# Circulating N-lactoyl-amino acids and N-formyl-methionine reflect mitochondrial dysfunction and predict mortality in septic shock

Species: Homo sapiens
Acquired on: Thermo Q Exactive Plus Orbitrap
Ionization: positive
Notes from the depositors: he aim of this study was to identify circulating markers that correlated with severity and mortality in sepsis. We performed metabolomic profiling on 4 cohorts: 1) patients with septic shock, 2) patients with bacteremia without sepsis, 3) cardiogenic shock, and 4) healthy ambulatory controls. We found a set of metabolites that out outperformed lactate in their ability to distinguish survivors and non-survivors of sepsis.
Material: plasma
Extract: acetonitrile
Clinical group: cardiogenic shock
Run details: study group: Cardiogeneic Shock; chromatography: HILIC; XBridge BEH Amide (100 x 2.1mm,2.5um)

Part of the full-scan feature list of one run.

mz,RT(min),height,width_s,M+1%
567.989,6.20,8.6e6,7,-
843.020,6.20,7.4e6,7,25
608.991,6.20,5.9e6,7,10
579.970,6.20,5.8e6,9,10
866.981,6.20,5.4e6,8,-
649.992,6.20,5.0e6,7,-
661.973,6.20,3.8e6,10,17
743.976,6.20,3.4e6,7,18
690.994,6.20,3.4e6,7,12
925.023,6.20,3.2e6,7,24
948.984,6.20,3.0e6,7,-
808.939,6.20,3.0e6,30,21
632.952,6.20,2.7e6,29,-
731.995,6.20,2.7e6,7,20
568.491,6.20,2.3e6,7,13
186.987,6.20,2.2e6,21,-
578.961,6.20,2.1e6,29,-
755.957,6.20,2.1e6,28,27
472.997,6.20,2.1e6,31,21
540.948,6.20,2.1e6,22,-
772.997,6.20,2.1e6,8,-
186.989,6.20,2.0e6,14,-
104.992,6.22,3.9e8,7,2
146.019,6.22,1.5e7,33,-
644.933,6.22,4.9e6,29,-
480.927,6.22,4.5e6,22,-
562.930,6.22,4.1e6,30,-
621.474,6.22,1.9e6,7,-
128.954,6.24,1.3e8,34,-
332.952,6.24,5.9e6,31,-
210.957,6.24,3.6e6,29,-
398.924,6.24,3.3e6,26,-
376.942,6.24,2.2e6,30,-
316.921,6.26,3.9e6,23,6
234.918,6.27,5.7e6,6,-
160.133,6.27,4.1e6,5,9
168.946,6.27,4.1e6,6,-
274.910,6.27,2.8e6,5,-
162.112,6.27,2.0e6,5,5
264.119,6.29,3.7e6,6,9
170.092,6.31,3.7e7,16,8
203.053,6.31,8.2e6,5,5
198.085,6.31,1.9e6,8,7
315.068,6.33,1.3e8,6,22
337.049,6.33,4.9e7,6,20
315.079,6.33,2.9e7,4,10
359.031,6.33,1.6e7,6,20
365.105,6.33,9.4e6,6,13
381.013,6.33,4.3e6,6,18
629.127,6.33,4.2e6,4,46
293.098,6.33,4.1e6,6,10
651.109,6.33,3.2e6,5,51
377.146,6.37,8.1e6,5,-
169.058,6.37,1.9e6,8,-
156.077,6.39,2.2e7,16,7
104.993,6.39,1.9e7,6,-
178.059,6.39,3.8e6,10,-
110.071,6.39,3.5e6,16,5
276.119,6.53,3.4e6,5,11
293.098,6.55,1.5e8,6,11
235.093,6.55,1.7e7,7,9
142.939,6.55,4.1e6,5,-
249.108,6.55,3.7e6,7,10
160.060,6.55,2.8e6,6,-
262.888,6.55,2.1e6,7,-
229.118,6.59,1.1e7,10,11
143.118,6.59,2.8e6,11,7
147.077,6.61,4.5e6,12,5
130.050,6.61,2.9e6,12,5
170.092,6.63,2.1e7,6,8
156.077,6.63,2.0e7,5,7
110.071,6.63,2.9e6,5,-
189.087,6.69,1.1e7,10,7
187.071,6.69,3.1e6,6,-
247.092,6.71,8.3e6,7,11
102.055,6.71,3.0e6,7,7
915.227,6.71,2.0e6,5,22
293.098,6.73,1.5e9,7,11
331.045,6.73,3.0e8,6,10
623.135,6.73,3.0e7,5,24
661.082,6.73,3.0e7,5,21
160.060,6.73,2.5e7,6,7
372.071,6.73,1.8e7,6,12
132.066,6.73,1.1e7,6,5
496.063,6.73,1.1e7,5,13
391.066,6.73,6.3e6,6,13
335.038,6.73,5.7e6,6,14
186.539,6.73,2.8e6,5,-
953.173,6.73,2.1e6,5,44
353.027,6.75,4.3e6,7,13
496.565,6.75,2.5e6,6,54
315.080,6.85,2.2e8,20,11
331.053,6.85,6.9e6,17,13
346.009,6.87,2.1e6,35,-
337.172,6.93,1.9e6,6,13
156.077,6.99,4.2e6,12,-
170.092,7.07,8.1e6,47,8
147.077,7.07,2.0e6,23,6
241.031,7.09,5.0e6,14,6
156.077,7.17,7.4e6,42,7
233.150,7.17,2.3e6,5,10
184.074,7.27,2.8e6,18,6
203.151,7.53,3.4e7,13,9
189.135,7.98,4.8e6,13,7
175.119,8.15,9.0e7,20,7
84.081,8.17,2.7e6,6,7
115.087,8.17,2.0e6,17,-
147.113,8.19,2.3e7,20,6
161.129,8.19,1.4e7,6,8
130.086,8.19,1.0e7,19,6
189.160,8.21,1.4e7,11,10
133.097,8.25,8.9e6,43,6
116.071,8.25,8.6e6,29,5
175.144,8.59,8.5e6,13,9
315.080,9.22,1.8e7,72,11
346.010,9.22,4.2e6,61,11
293.098,9.22,3.5e6,51,11
256.300,14.73,3.6e6,10,18
130.159,15.10,2.9e6,8,9
